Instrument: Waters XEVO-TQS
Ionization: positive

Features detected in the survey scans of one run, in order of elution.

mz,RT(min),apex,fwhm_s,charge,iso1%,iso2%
833.679,5.27,1.1e7,11,-,-,-
833.359,5.27,1.0e7,16,-,-,-
799.948,5.27,9.8e6,16,-,-,-
709.637,5.27,9.5e6,14,-,-,-
800.652,5.27,9.0e6,4,-,-,-
621.694,5.27,8.0e6,10,-,-,-
761.353,5.29,8.8e6,8,-,-,-
799.244,5.31,1.2e7,133,-,-,-
799.500,5.31,1.2e7,86,-,-,-
686.979,5.34,1.1e7,63,-,-,-
489.779,5.34,8.4e6,8,-,-,-
609.341,5.36,1.2e7,15,-,-,-
610.237,5.36,9.7e6,15,-,-,-
751.496,5.36,9.4e6,11,-,-,-
533.943,5.38,1.2e7,31,-,-,-
387.627,5.38,1.2e7,49,-,-,-
325.734,5.38,1.2e7,77,-,-,-
800.012,5.38,9.8e6,17,-,-,-
533.815,5.40,1.1e7,38,-,-,-
533.687,5.40,9.2e6,14,-,-,-
832.975,5.42,1.1e7,29,-,-,-
388.523,5.43,1.2e7,58,-,-,-
833.103,5.43,1.1e7,16,-,-,-
161.945,5.45,9.7e6,7,-,-,-
799.180,5.47,1.2e7,146,-,-,-
516.085,5.47,9.9e6,14,-,-,-
833.487,5.47,8.8e6,21,-,-,-
490.035,5.49,1.1e7,8,-,-,-
489.843,5.49,9.3e6,22,-,-,-
181.082,5.50,1.1e7,8,-,-,-
533.751,5.50,1.0e7,23,-,-,-
489.779,5.50,1.0e7,12,-,-,-
516.277,5.52,1.0e7,12,-,-,-
269.666,5.52,1.0e7,15,-,-,-
305.956,5.52,9.8e6,11,-,-,-
833.231,5.52,9.6e6,7,-,-,-
751.432,5.52,9.3e6,7,-,-,-
751.752,5.54,1.2e7,15,-,-,-
402.412,5.54,1.1e7,17,-,-,-
751.624,5.54,9.9e6,7,-,-,-
489.971,5.54,9.5e6,7,-,-,-
609.405,5.56,1.2e7,122,-,-,-
709.765,5.56,1.1e7,40,-,-,-
622.206,5.56,1.1e7,15,-,-,-
117.845,5.56,9.9e6,4,-,-,-
578.234,5.56,9.6e6,17,-,-,-
269.730,5.59,1.1e7,6,-,-,-
622.078,5.59,1.1e7,19,-,-,-
621.822,5.59,1.1e7,11,-,-,-
269.602,5.61,1.0e7,10,-,-,-
267.553,5.61,1.0e7,12,-,-,-
490.163,5.61,1.0e7,12,-,-,-
833.295,5.61,1.0e7,15,-,-,-
268.449,5.61,9.8e6,13,-,-,-
622.142,5.63,1.1e7,11,-,-,-
269.794,5.63,1.0e7,4,-,-,-
799.820,5.63,1.0e7,51,-,-,-
516.341,5.64,1.2e7,20,-,-,-
799.436,5.64,1.2e7,109,-,-,-
118.229,5.66,9.3e6,8,-,-,-
666.113,5.68,9.7e6,10,-,-,-
362.665,5.70,1.1e7,15,-,-,-
799.628,5.70,9.7e6,20,-,-,-
831.311,5.72,1.2e7,13,-,-,-
334.759,5.72,1.1e7,24,-,-,-
710.213,5.72,1.1e7,11,-,-,-
516.405,5.72,9.3e6,10,-,-,-
490.099,5.73,1.0e7,17,-,-,-
665.729,5.73,9.3e6,11,-,-,-
709.957,5.75,1.2e7,28,-,-,-
761.609,5.75,1.1e7,10,-,-,-
709.701,5.77,1.0e7,16,-,-,-
687.043,5.77,1.0e7,48,-,-,-
833.743,5.79,1.1e7,18,-,-,-
799.564,5.79,1.1e7,13,-,-,-
833.807,5.79,9.8e6,11,-,-,-
833.679,5.80,1.0e7,7,-,-,-
117.781,5.82,1.2e7,33,-,-,-
710.021,5.82,1.1e7,98,-,-,-
578.170,5.84,1.2e7,56,-,-,-
180.762,5.84,1.1e7,39,-,-,-
833.103,5.84,1.0e7,4,-,-,-
180.634,5.84,9.4e6,8,-,-,-
269.794,5.86,1.0e7,11,-,-,-
534.263,5.87,1.1e7,15,-,-,-
578.106,5.89,1.2e7,75,-,-,-
799.692,5.89,1.1e7,10,-,-,-
533.687,5.89,1.1e7,8,-,-,-
752.008,5.91,1.1e7,7,-,-,-
709.829,5.93,1.1e7,95,-,-,-
665.857,5.94,1.2e7,12,-,-,-
180.698,5.94,1.1e7,25,-,-,-
710.149,5.94,1.1e7,22,-,-,-
516.149,5.94,9.0e6,7,-,-,-
833.423,5.96,1.1e7,20,-,-,-
516.213,5.96,1.1e7,10,-,-,-
709.637,5.96,1.0e7,17,-,-,-
761.481,5.96,1.0e7,7,-,-,-
833.039,5.98,1.2e7,17,-,-,-
666.113,5.98,9.7e6,13,-,-,-
